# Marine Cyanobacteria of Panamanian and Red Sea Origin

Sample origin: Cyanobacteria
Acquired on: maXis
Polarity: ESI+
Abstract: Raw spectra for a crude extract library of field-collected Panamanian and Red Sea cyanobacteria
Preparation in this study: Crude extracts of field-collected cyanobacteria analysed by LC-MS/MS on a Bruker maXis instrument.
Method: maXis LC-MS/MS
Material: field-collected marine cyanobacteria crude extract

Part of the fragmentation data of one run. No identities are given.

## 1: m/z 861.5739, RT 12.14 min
108.0789(17%) / 200.2483(20%) / 247.0918(26%) / 265.1016(28%) / 293.1053(100%) / 311.1120(68%) / 312.1161(25%) / 327.2159(30%) / 333.0990(21%) / 335.2191(23%) / 351.1124(20%) / 498.3138(23%) / 583.2584(83%) / 609.2734(16%) / 610.2630(17%) / 752.5358(24%) / 801.5396(27%) / 858.6169(34%) / 859.4569(18%) / 859.5454(17%) / 859.6312(38%) / 861.5642(60%)

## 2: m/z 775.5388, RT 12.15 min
221.0827(11%) / 222.0903(5%) / 239.0983(4%) / 265.0728(6%) / 267.0868(14%) / 268.0907(6%) / 285.0947(7%) / 533.2739(5%) / 535.2762(5%) / 551.2788(8%) / 605.4098(6%) / 606.3899(4%) / 606.4808(4%) / 607.3548(4%) / 663.4105(15%) / 664.4197(5%) / 665.4209(6%) / 666.4207(7%) / 717.5428(6%) / 771.4553(4%) / 772.2288(4%) / 775.5347(100%)

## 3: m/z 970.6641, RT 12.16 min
268.1686(5%) / 305.1034(6%) / 310.1742(5%) / 344.1908(6%) / 351.1048(14%) / 352.1160(7%) / 354.1765(7%) / 356.1790(5%) / 372.1804(9%) / 418.1884(19%) / 419.2031(10%) / 474.2723(6%) / 628.2471(6%) / 688.2526(5%) / 798.5256(6%) / 861.5780(5%) / 910.6482(9%) / 914.6642(7%) / 967.5624(6%) / 967.6689(7%) / 968.7172(6%) / 970.6594(100%)

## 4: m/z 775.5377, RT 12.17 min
177.0916(6%) / 195.1039(5%) / 221.0810(7%) / 223.0970(4%) / 239.0930(5%) / 247.0577(7%) / 249.0750(11%) / 265.0708(8%) / 266.0725(5%) / 267.0861(15%) / 268.0881(6%) / 285.0947(5%) / 335.2195(8%) / 493.2678(5%) / 514.4081(5%) / 603.3927(5%) / 605.4008(5%) / 663.4052(18%) / 664.4171(12%) / 665.4194(7%) / 717.5323(9%) / 775.5333(100%)

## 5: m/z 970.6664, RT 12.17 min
305.0943(5%) / 351.1070(13%) / 352.1148(4%) / 354.1670(5%) / 355.1745(7%) / 363.1434(5%) / 372.1803(5%) / 372.2386(4%) / 400.1783(5%) / 401.1765(4%) / 418.1876(20%) / 419.1908(8%) / 449.6944(4%) / 607.2377(8%) / 859.5326(5%) / 859.5953(4%) / 865.5256(4%) / 910.6439(13%) / 911.6487(8%) / 913.6782(8%) / 915.6913(4%) / 970.6595(100%)

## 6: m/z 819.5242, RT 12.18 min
239.2388(3%) / 299.0705(3%) / 473.3091(3%) / 475.3362(4%) / 495.2938(10%) / 497.3072(16%) / 498.3086(7%) / 536.2234(3%) / 636.5399(2%) / 751.5316(100%) / 751.7587(3%) / 752.5417(37%) / 753.5422(16%) / 754.5468(2%) / 761.6063(4%) / 773.5184(5%) / 774.5190(3%) / 816.5768(5%) / 819.5216(7%)

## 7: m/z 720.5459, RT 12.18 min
214.1354(8%) / 229.1476(8%) / 278.0739(8%) / 278.1389(16%) / 279.1429(7%) / 324.1406(30%) / 372.2518(10%) / 384.1544(9%) / 391.2789(8%) / 436.2667(16%) / 437.2637(9%) / 452.3102(9%) / 454.2779(8%) / 496.2845(32%) / 497.3013(12%) / 548.3890(8%) / 549.4011(8%) / 566.4065(9%) / 608.4201(17%) / 609.4175(13%) / 718.5892(8%) / 720.5386(100%)

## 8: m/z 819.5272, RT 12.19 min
184.0733(4%) / 313.2780(3%) / 366.2354(3%) / 452.3457(2%) / 475.3267(3%) / 495.2884(8%) / 496.2966(4%) / 497.3084(17%) / 498.2194(2%) / 498.3126(3%) / 537.3154(3%) / 704.4261(3%) / 751.5336(100%) / 751.7198(3%) / 752.5353(39%) / 753.5395(14%) / 754.5462(8%) / 774.5197(4%) / 816.5867(3%) / 817.4100(3%) / 817.5950(7%) / 819.5294(5%)

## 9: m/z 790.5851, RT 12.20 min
130.1560(4%) / 184.0742(8%) / 219.2030(4%) / 311.2579(7%) / 312.2669(4%) / 465.2406(7%) / 492.3427(5%) / 505.2816(4%) / 548.3897(15%) / 549.3812(8%) / 549.4930(4%) / 577.3674(7%) / 678.4518(12%) / 679.4546(7%) / 731.5305(4%) / 787.0416(6%) / 787.5171(7%) / 787.5735(9%) / 788.5453(6%) / 788.5966(9%) / 790.5775(100%)

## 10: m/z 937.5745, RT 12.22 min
253.1372(10%) / 492.2117(17%) / 521.2214(10%) / 523.2307(14%) / 541.2442(14%) / 550.2162(13%) / 551.2309(15%) / 565.2373(9%) / 581.2430(9%) / 583.2567(13%) / 595.2247(20%) / 596.2257(16%) / 599.2581(16%) / 609.2341(25%) / 610.2399(15%) / 615.2739(19%) / 627.2455(100%) / 628.2477(35%) / 642.2535(9%) / 659.2684(29%) / 660.2729(14%) / 937.5700(73%)

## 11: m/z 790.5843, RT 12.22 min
168.0804(4%) / 184.0744(16%) / 279.0865(6%) / 311.2533(5%) / 313.2734(5%) / 444.1917(6%) / 505.2718(6%) / 510.2248(7%) / 548.3935(10%) / 549.3929(7%) / 549.4934(6%) / 566.3259(6%) / 577.3800(12%) / 617.4013(5%) / 673.4963(4%) / 677.4297(6%) / 678.4525(7%) / 786.5928(5%) / 787.0627(10%) / 787.5760(12%) / 787.6237(7%) / 790.5756(100%)

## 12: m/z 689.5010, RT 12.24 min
233.1823(4%) / 353.1151(6%) / 465.2445(10%) / 466.2501(4%) / 509.3244(5%) / 511.4001(5%) / 575.4151(5%) / 577.3692(17%) / 577.4316(4%) / 578.3646(12%) / 578.4386(7%) / 580.3904(4%) / 600.5708(4%) / 685.4349(4%) / 686.4310(8%) / 686.5729(4%) / 687.0070(3%) / 687.5169(27%) / 689.4986(100%)

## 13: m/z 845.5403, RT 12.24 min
291.1617(7%) / 497.3081(7%) / 498.3108(7%) / 521.3059(5%) / 523.3263(7%) / 535.2269(6%) / 537.2984(5%) / 553.2372(8%) / 593.2767(4%) / 777.5496(100%) / 778.5516(57%) / 779.5553(21%) / 780.5715(7%) / 783.5942(4%) / 784.5982(6%) / 799.5321(11%) / 800.5384(6%) / 842.6086(4%) / 843.5408(6%) / 843.6064(9%) / 843.7755(6%) / 845.5396(6%)

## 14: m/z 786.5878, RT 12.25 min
148.0437(8%) / 163.0823(8%) / 207.1028(11%) / 235.0937(14%) / 262.1897(9%) / 279.0878(19%) / 365.1548(8%) / 444.1790(8%) / 445.1911(9%) / 448.1900(10%) / 505.2810(10%) / 548.3887(8%) / 566.3339(11%) / 617.3939(8%) / 674.4661(16%) / 675.4609(9%) / 677.4258(30%) / 678.4431(26%) / 729.5272(18%) / 730.5303(8%) / 784.5725(41%) / 786.5857(100%)

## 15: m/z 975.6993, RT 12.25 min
122.0951(6%) / 351.1095(29%) / 353.1228(7%) / 354.1694(18%) / 401.1753(6%) / 418.1821(7%) / 419.1953(9%) / 420.1947(6%) / 502.3220(6%) / 777.5363(6%) / 799.5214(9%) / 852.6232(6%) / 859.5523(7%) / 911.6501(13%) / 912.6409(11%) / 913.6705(8%) / 914.6842(7%) / 970.6671(8%) / 971.6641(71%) / 972.6694(50%) / 973.6923(100%) / 975.6945(23%)

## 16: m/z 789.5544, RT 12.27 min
206.1240(3%) / 207.1035(5%) / 279.0862(11%) / 280.0931(3%) / 348.1754(3%) / 505.2792(5%) / 548.3925(7%) / 549.4013(4%) / 565.2997(4%) / 617.4017(5%) / 674.4599(3%) / 675.4686(3%) / 677.4204(18%) / 678.4448(12%) / 679.4404(3%) / 729.5281(5%) / 730.5189(3%) / 785.5621(4%) / 786.0499(5%) / 786.5811(20%) / 787.5873(17%) / 789.5478(100%)

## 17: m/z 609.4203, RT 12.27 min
311.3085(1%) / 369.2112(1%) / 441.2224(3%) / 442.2405(1%) / 479.0692(2%) / 566.3021(1%) / 606.4254(2%) / 606.4774(1%) / 607.5255(1%) / 609.4171(100%)

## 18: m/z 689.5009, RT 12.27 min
189.0965(3%) / 354.1174(3%) / 465.2440(17%) / 466.2444(4%) / 503.2937(5%) / 521.3031(2%) / 522.3008(4%) / 577.2983(2%) / 577.3774(26%) / 578.3761(11%) / 579.3863(5%) / 686.4409(5%) / 686.5811(2%) / 687.0028(3%) / 687.5148(11%) / 689.4965(100%)

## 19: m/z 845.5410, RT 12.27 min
193.1380(4%) / 247.0569(4%) / 305.1476(6%) / 337.2792(3%) / 401.2577(4%) / 497.3062(25%) / 521.2981(4%) / 522.3241(7%) / 533.2422(5%) / 536.2356(5%) / 537.2553(5%) / 565.2436(5%) / 603.3734(4%) / 671.4637(4%) / 777.5466(100%) / 778.5515(48%) / 779.5534(11%) / 780.5410(4%) / 799.5364(6%) / 800.5431(6%) / 843.5281(7%) / 843.5971(14%)

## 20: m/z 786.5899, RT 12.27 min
207.1032(10%) / 233.0819(6%) / 235.0972(15%) / 251.0925(8%) / 279.0847(24%) / 518.3483(6%) / 521.3445(6%) / 544.3141(8%) / 548.3851(8%) / 562.3274(8%) / 565.2979(9%) / 617.4014(20%) / 634.4623(6%) / 674.4587(16%) / 675.4599(15%) / 677.4207(43%) / 678.4299(12%) / 729.5279(14%) / 730.5299(6%) / 784.5717(25%) / 785.0241(7%) / 786.5830(100%)

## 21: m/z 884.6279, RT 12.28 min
245.0884(6%) / 284.1667(8%) / 328.1453(14%) / 374.1598(8%) / 495.2929(6%) / 497.3087(10%) / 521.3104(6%) / 531.2377(6%) / 551.2512(6%) / 591.2351(6%) / 607.2358(9%) / 608.2616(9%) / 609.2672(10%) / 712.4769(6%) / 713.4866(10%) / 777.5501(44%) / 778.5500(16%) / 824.5967(13%) / 881.1984(6%) / 881.5384(10%) / 882.6373(6%) / 884.6216(100%)

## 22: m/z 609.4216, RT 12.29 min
201.0144(1%) / 369.2037(2%) / 370.2026(1%) / 441.2297(3%) / 442.2349(1%) / 443.2257(1%) / 476.3529(1%) / 548.4554(1%) / 605.5253(1%) / 606.4322(1%) / 607.4899(1%) / 609.4173(100%)

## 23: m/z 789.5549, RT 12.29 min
207.1030(2%) / 235.0956(4%) / 279.0860(11%) / 280.0863(3%) / 297.0972(2%) / 505.2831(2%) / 562.3341(2%) / 565.3027(3%) / 566.2968(2%) / 617.4030(4%) / 618.4041(4%) / 674.4637(3%) / 675.4578(2%) / 675.5085(2%) / 677.4237(9%) / 678.4310(5%) / 729.5280(7%) / 730.5316(4%) / 785.5517(2%) / 786.5826(13%) / 787.5850(13%) / 789.5483(100%)

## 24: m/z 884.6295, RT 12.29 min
302.1739(13%) / 324.2035(7%) / 328.1554(21%) / 346.1617(6%) / 364.2093(7%) / 374.1626(15%) / 497.3019(9%) / 498.3155(8%) / 521.3097(10%) / 583.2686(7%) / 609.2700(7%) / 712.4608(16%) / 773.5073(10%) / 777.5474(41%) / 778.5491(24%) / 779.5579(6%) / 824.6007(16%) / 825.6099(9%) / 829.5882(7%) / 866.8823(6%) / 881.6620(10%) / 884.6249(100%)

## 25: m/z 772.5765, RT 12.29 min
166.0952(10%) / 184.0727(12%) / 185.0419(9%) / 239.2360(15%) / 243.0816(18%) / 313.2761(19%) / 322.2121(9%) / 335.2188(24%) / 336.2252(14%) / 337.2752(18%) / 339.2922(10%) / 391.2837(52%) / 392.2894(20%) / 475.3328(19%) / 495.2957(23%) / 497.3103(100%) / 519.3696(19%) / 521.3111(50%) / 521.3808(12%) / 522.3156(9%) / 575.5071(15%) / 772.5701(69%)

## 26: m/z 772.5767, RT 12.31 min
184.0743(12%) / 194.1272(16%) / 207.1340(21%) / 221.0767(13%) / 223.0916(13%) / 279.1547(19%) / 311.2617(13%) / 313.2797(36%) / 335.2191(43%) / 336.2203(35%) / 337.2760(32%) / 391.2839(78%) / 392.2837(44%) / 495.2931(30%) / 497.3099(83%) / 498.3077(13%) / 519.3682(15%) / 521.3107(61%) / 522.3064(13%) / 523.3347(18%) / 575.4226(11%) / 772.5744(100%)

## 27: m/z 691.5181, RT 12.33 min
242.0753(2%) / 311.2990(2%) / 333.1675(2%) / 349.1939(3%) / 449.2391(2%) / 450.2586(2%) / 465.2430(4%) / 467.2595(11%) / 468.2603(2%) / 507.3422(2%) / 523.3490(2%) / 533.3876(2%) / 577.3724(15%) / 578.3708(4%) / 579.3879(26%) / 580.3147(2%) / 580.3860(13%) / 581.3975(3%) / 633.4299(2%) / 689.4238(2%) / 689.4988(24%) / 691.5143(100%)

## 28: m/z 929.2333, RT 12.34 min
224.0628(4%) / 281.0520(5%) / 285.0132(5%) / 299.0644(5%) / 341.0179(5%) / 342.0199(4%) / 355.0702(11%) / 356.0708(6%) / 357.0683(10%) / 358.0656(5%) / 359.0310(5%) / 371.1028(14%) / 372.1038(7%) / 373.1028(10%) / 430.0856(5%) / 431.0816(4%) / 432.0895(6%) / 446.1212(7%) / 447.1244(5%) / 926.2665(6%) / 927.2677(4%) / 929.2268(100%)

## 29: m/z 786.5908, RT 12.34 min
189.0923(11%) / 207.1038(24%) / 233.0781(17%) / 235.0959(19%) / 251.0906(11%) / 261.0767(17%) / 279.0886(100%) / 280.0910(18%) / 297.0988(27%) / 298.0997(10%) / 505.2800(13%) / 595.4195(9%) / 617.4039(37%) / 618.4113(10%) / 672.4453(10%) / 674.4612(12%) / 677.4274(33%) / 678.4291(13%) / 729.5300(62%) / 730.5317(21%) / 784.5727(10%) / 786.5873(83%)

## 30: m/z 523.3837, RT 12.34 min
207.2111(5%) / 465.2982(5%) / 523.3799(100%)

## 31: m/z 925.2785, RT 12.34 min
223.0648(22%) / 266.9987(14%) / 281.0529(22%) / 285.0150(40%) / 299.0622(29%) / 341.0196(22%) / 343.0161(11%) / 355.0711(100%) / 356.0720(42%) / 357.0671(19%) / 359.0318(49%) / 360.0291(20%) / 361.0286(11%) / 371.1048(55%) / 372.1021(32%) / 373.1013(22%) / 416.0361(11%) / 429.0917(34%) / 430.0925(18%) / 445.1216(32%) / 519.1416(16%) / 925.2729(30%)

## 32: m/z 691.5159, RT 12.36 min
311.2941(2%) / 355.1399(2%) / 384.3948(2%) / 393.1962(1%) / 394.2000(1%) / 404.2549(1%) / 465.2415(6%) / 466.2569(2%) / 467.2621(5%) / 468.2632(3%) / 505.3062(2%) / 552.7509(2%) / 562.1797(2%) / 577.3712(5%) / 578.3745(5%) / 579.3873(24%) / 580.3909(9%) / 581.3892(2%) / 582.3799(2%) / 688.5792(2%) / 689.4988(29%) / 691.5147(100%)

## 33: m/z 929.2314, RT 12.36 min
268.0011(4%) / 281.0529(5%) / 285.0110(4%) / 300.0614(5%) / 341.0227(4%) / 343.0222(4%) / 355.0715(10%) / 356.0713(7%) / 357.0683(8%) / 359.0341(5%) / 360.0309(7%) / 361.0327(4%) / 371.1016(5%) / 372.1010(8%) / 429.0900(5%) / 430.0868(5%) / 445.1184(9%) / 447.1161(4%) / 865.5109(5%) / 926.2708(7%) / 927.2634(5%) / 929.2286(100%)

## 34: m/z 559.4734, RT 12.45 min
279.2287(4%) / 303.2285(3%) / 473.3435(3%) / 556.5796(2%) / 557.4384(7%) / 559.4703(100%)

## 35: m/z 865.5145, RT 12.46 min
270.9875(12%) / 345.2218(6%) / 392.1641(9%) / 430.2886(10%) / 431.3033(6%) / 486.3525(16%) / 487.3550(11%) / 487.4036(5%) / 519.3691(19%) / 539.2336(5%) / 583.2580(15%) / 584.2570(11%) / 586.2728(8%) / 609.2668(8%) / 610.2601(7%) / 691.5092(10%) / 861.6517(9%) / 863.6384(7%) / 865.5085(100%)

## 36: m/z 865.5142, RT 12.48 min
154.9948(7%) / 222.1606(6%) / 404.2018(5%) / 413.0326(7%) / 430.2948(9%) / 437.2545(5%) / 439.7725(7%) / 486.3525(18%) / 487.3634(7%) / 519.3668(25%) / 575.4275(7%) / 583.2574(29%) / 584.2517(5%) / 585.2568(5%) / 587.3014(5%) / 609.2686(21%) / 610.2791(7%) / 801.5824(6%) / 831.5788(7%) / 863.2772(6%) / 863.6404(5%) / 865.5095(100%)

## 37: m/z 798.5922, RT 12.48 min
184.0755(24%) / 185.0816(7%) / 381.2501(8%) / 574.3405(6%) / 575.3374(7%) / 686.4573(18%) / 688.4722(9%) / 759.5248(6%) / 796.6204(6%) / 798.5859(100%)

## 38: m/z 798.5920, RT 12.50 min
184.0742(6%) / 249.1145(4%) / 251.1267(3%) / 360.7635(3%) / 416.2065(3%) / 462.2088(3%) / 518.2735(3%) / 574.3454(4%) / 575.3260(4%) / 594.9713(3%) / 686.4589(15%) / 687.4615(13%) / 688.4673(7%) / 691.5037(3%) / 795.5743(2%) / 796.6031(5%) / 798.5855(100%)

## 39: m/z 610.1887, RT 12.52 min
147.0648(13%) / 149.0445(30%) / 221.0852(33%) / 222.0851(11%) / 239.0937(27%) / 240.0943(11%) / 266.9982(29%) / 281.0519(21%) / 282.0554(11%) / 285.0094(67%) / 286.0099(21%) / 299.0633(29%) / 300.0636(14%) / 344.9762(12%) / 355.0710(100%) / 356.0685(19%) / 357.0655(11%) / 400.9871(20%) / 402.9778(12%) / 418.9934(12%) / 578.1208(11%) / 610.1844(61%)

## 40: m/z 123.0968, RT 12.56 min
68.0090(17%) / 103.9533(19%) / 105.9554(21%) / 106.0653(46%) / 107.0732(100%) / 121.0889(12%)

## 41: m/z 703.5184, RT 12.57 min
349.1305(1%) / 367.1350(2%) / 461.2527(1%) / 462.2519(1%) / 479.2626(10%) / 480.2651(3%) / 481.2690(1%) / 517.3085(1%) / 536.3277(1%) / 591.3880(22%) / 592.3913(10%) / 593.3899(2%) / 594.3885(1%) / 648.4532(1%) / 703.5132(100%)

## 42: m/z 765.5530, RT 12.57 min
121.0953(5%) / 136.0643(5%) / 198.9708(14%) / 216.9885(5%) / 243.0809(9%) / 251.1567(6%) / 254.0723(5%) / 314.2772(4%) / 465.2802(6%) / 497.3097(17%) / 498.3202(10%) / 509.3113(10%) / 511.2841(4%) / 515.4203(5%) / 682.4208(5%) / 703.5187(7%) / 761.5647(6%) / 762.5430(5%) / 762.6040(5%) / 763.5176(5%) / 763.6442(4%) / 765.5473(100%)

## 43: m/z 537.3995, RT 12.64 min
242.1268(4%) / 279.2188(2%) / 533.4594(2%) / 534.4580(3%) / 534.5179(1%) / 535.3279(3%) / 535.4554(6%) / 537.3951(100%)

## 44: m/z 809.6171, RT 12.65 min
147.0903(7%) / 151.1264(8%) / 184.0707(8%) / 253.0742(10%) / 294.9443(6%) / 308.0869(6%) / 537.2559(7%) / 537.3953(8%) / 591.3719(6%) / 703.5101(22%) / 704.5094(8%) / 705.5219(9%) / 719.7936(8%) / 809.6107(100%)

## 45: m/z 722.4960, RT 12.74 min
328.0775(2%) / 383.1420(5%) / 439.2026(17%) / 440.2047(6%) / 495.2662(71%) / 496.2690(23%) / 497.2716(4%) / 498.2746(3%) / 551.3265(34%) / 552.3291(11%) / 553.3378(4%) / 607.3900(12%) / 608.3929(5%) / 663.4525(100%) / 664.4547(44%) / 665.4573(15%) / 666.4378(3%) / 666.4703(3%) / 685.4335(76%) / 686.4406(26%)

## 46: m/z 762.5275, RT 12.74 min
100.0757(7%) / 102.1281(24%) / 439.2081(17%) / 440.2071(6%) / 443.0749(8%) / 495.2592(41%) / 496.2655(23%) / 551.3235(28%) / 552.3266(12%) / 553.3365(6%) / 607.3879(8%) / 608.3903(11%) / 609.3826(10%) / 663.4490(100%) / 664.4586(46%) / 665.4520(14%) / 725.3837(8%) / 726.3821(7%) / 759.5615(10%) / 759.6223(6%)

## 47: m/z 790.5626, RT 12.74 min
48.9673(4%) / 51.9736(4%) / 122.0980(10%) / 123.1008(7%) / 124.0858(16%) / 128.1069(100%) / 129.1110(12%) / 130.0911(3%) / 130.1583(31%) / 131.1609(6%) / 132.1336(4%) / 134.0990(5%) / 495.2603(8%) / 496.2618(7%) / 551.3134(6%) / 553.3284(5%) / 607.3952(6%) / 608.4774(7%) / 663.4523(18%) / 664.4588(10%) / 665.4524(6%) / 787.5242(7%)

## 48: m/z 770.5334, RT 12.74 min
93.0579(13%) / 108.0814(100%) / 109.0775(25%) / 184.0717(8%) / 495.2694(10%) / 663.4548(10%) / 664.4568(5%) / 665.4720(6%) / 725.3766(10%) / 726.3779(4%)

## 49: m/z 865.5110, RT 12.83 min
200.1175(6%) / 200.1429(6%) / 201.1413(15%) / 206.1859(7%) / 208.1402(8%) / 237.0793(14%) / 267.0041(6%) / 299.0624(7%) / 300.0817(6%) / 330.0299(6%) / 355.0710(6%) / 356.0655(5%) / 360.0246(10%) / 372.1016(6%) / 521.6847(8%) / 553.2383(8%) / 577.1277(5%) / 583.2487(6%) / 584.2637(10%) / 609.2657(26%) / 610.2703(10%) / 865.5121(100%)

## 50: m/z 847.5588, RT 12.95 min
151.1537(10%) / 182.1956(11%) / 186.1237(7%) / 198.0026(9%) / 339.2855(6%) / 475.3216(7%) / 497.3113(20%) / 497.3696(6%) / 498.3230(16%) / 523.3267(17%) / 779.5649(100%) / 780.5717(56%) / 780.8364(5%) / 781.5732(24%) / 782.5862(6%) / 801.5507(7%) / 801.6926(6%) / 843.6002(12%) / 844.0972(20%) / 844.5812(5%) / 845.0944(9%) / 845.6097(11%)

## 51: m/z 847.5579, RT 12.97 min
182.1969(4%) / 183.1939(4%) / 185.0381(4%) / 186.1435(4%) / 299.0731(6%) / 475.3199(4%) / 497.3093(17%) / 498.3186(6%) / 523.3242(9%) / 524.3246(5%) / 563.3203(4%) / 564.3055(5%) / 573.2676(5%) / 779.5651(100%) / 779.6705(5%) / 780.5642(48%) / 781.5664(21%) / 782.5726(5%) / 801.5458(6%) / 844.0945(5%) / 844.5982(8%) / 845.5938(5%)

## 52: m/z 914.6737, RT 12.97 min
181.0529(13%) / 287.1136(20%) / 305.1093(23%) / 309.1025(22%) / 351.1160(16%) / 407.1670(13%) / 497.3170(29%) / 551.2601(20%) / 579.2601(16%) / 581.2803(12%) / 637.3057(18%) / 639.2728(13%) / 745.4981(17%) / 746.4766(18%) / 779.5634(46%) / 780.5678(26%) / 781.5617(17%) / 805.4939(22%) / 806.5221(19%) / 858.6166(30%) / 912.6729(32%) / 914.6697(100%)

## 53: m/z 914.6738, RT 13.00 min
181.0490(15%) / 243.1151(19%) / 288.1017(26%) / 289.1008(15%) / 305.1038(32%) / 307.1120(28%) / 333.0967(26%) / 351.1038(45%) / 497.3046(16%) / 591.2630(27%) / 745.4848(25%) / 779.5668(62%) / 780.5675(92%) / 781.5590(15%) / 784.4496(20%) / 805.4964(15%) / 857.6131(60%) / 858.6177(40%) / 860.6413(22%) / 910.6685(20%) / 912.6702(38%) / 914.6628(100%)

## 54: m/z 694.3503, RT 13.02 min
181.0879(5%) / 431.1223(6%) / 597.2626(5%) / 637.2889(10%) / 638.2937(4%) / 639.2776(6%) / 653.1919(3%) / 653.3182(100%) / 654.3214(36%) / 655.3163(45%) / 656.3145(22%) / 657.3099(9%) / 691.4603(4%) / 691.5654(4%)

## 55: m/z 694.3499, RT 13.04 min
525.2863(6%) / 597.2598(6%) / 637.2888(9%) / 638.2979(7%) / 639.2838(4%) / 640.2903(4%) / 653.3194(100%) / 654.3204(48%) / 655.3179(62%) / 656.3165(24%) / 657.3233(9%) / 692.4545(5%)

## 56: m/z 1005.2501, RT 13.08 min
225.0439(4%) / 266.9909(5%) / 283.0502(5%) / 300.0620(4%) / 301.0579(6%) / 331.1251(6%) / 341.0150(4%) / 355.0725(8%) / 356.0723(11%) / 357.0643(6%) / 361.0236(8%) / 371.1087(5%) / 372.1039(10%) / 430.0882(7%) / 431.6626(6%) / 1000.2762(6%) / 1002.2776(6%) / 1002.6525(5%) / 1002.7571(4%) / 1003.2415(82%) / 1003.6534(7%) / 1005.2433(100%)

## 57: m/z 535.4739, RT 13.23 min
521.4907(9%) / 533.2567(7%) / 533.3670(8%) / 533.5051(5%) / 535.4684(100%)

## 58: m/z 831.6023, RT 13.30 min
193.0825(3%) / 335.2237(2%) / 391.2787(2%) / 495.2408(2%) / 589.3400(2%) / 607.3439(7%) / 608.3414(2%) / 609.3423(3%) / 609.3840(2%) / 645.3876(2%) / 719.4686(19%) / 720.4710(10%) / 722.4766(2%) / 773.6027(3%) / 776.5411(3%) / 779.2552(3%) / 808.8553(3%) / 828.7260(2%) / 829.0806(2%) / 831.5936(100%)

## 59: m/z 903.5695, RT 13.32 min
503.2425(33%) / 504.2443(13%) / 521.2564(10%) / 537.2510(31%) / 538.2564(64%) / 539.2621(36%) / 565.2431(76%) / 566.2490(26%) / 567.2495(10%) / 581.2768(22%) / 606.2442(13%) / 607.2535(30%) / 608.2582(14%) / 624.2541(11%) / 625.2645(74%) / 626.2694(41%) / 627.2749(9%) / 629.2351(12%) / 799.5494(9%) / 885.5538(15%) / 886.5529(13%) / 903.5617(100%)

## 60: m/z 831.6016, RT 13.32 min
221.0825(3%) / 267.0833(3%) / 268.0907(1%) / 391.2864(2%) / 590.3268(2%) / 607.3324(2%) / 608.3436(3%) / 645.3982(1%) / 661.4598(2%) / 663.4316(2%) / 705.9788(2%) / 719.4733(12%) / 720.4688(5%) / 721.4730(5%) / 761.0387(2%) / 765.4622(2%) / 775.5347(1%) / 829.3421(2%) / 829.5397(2%) / 829.6363(2%) / 829.6937(3%) / 831.5971(100%)
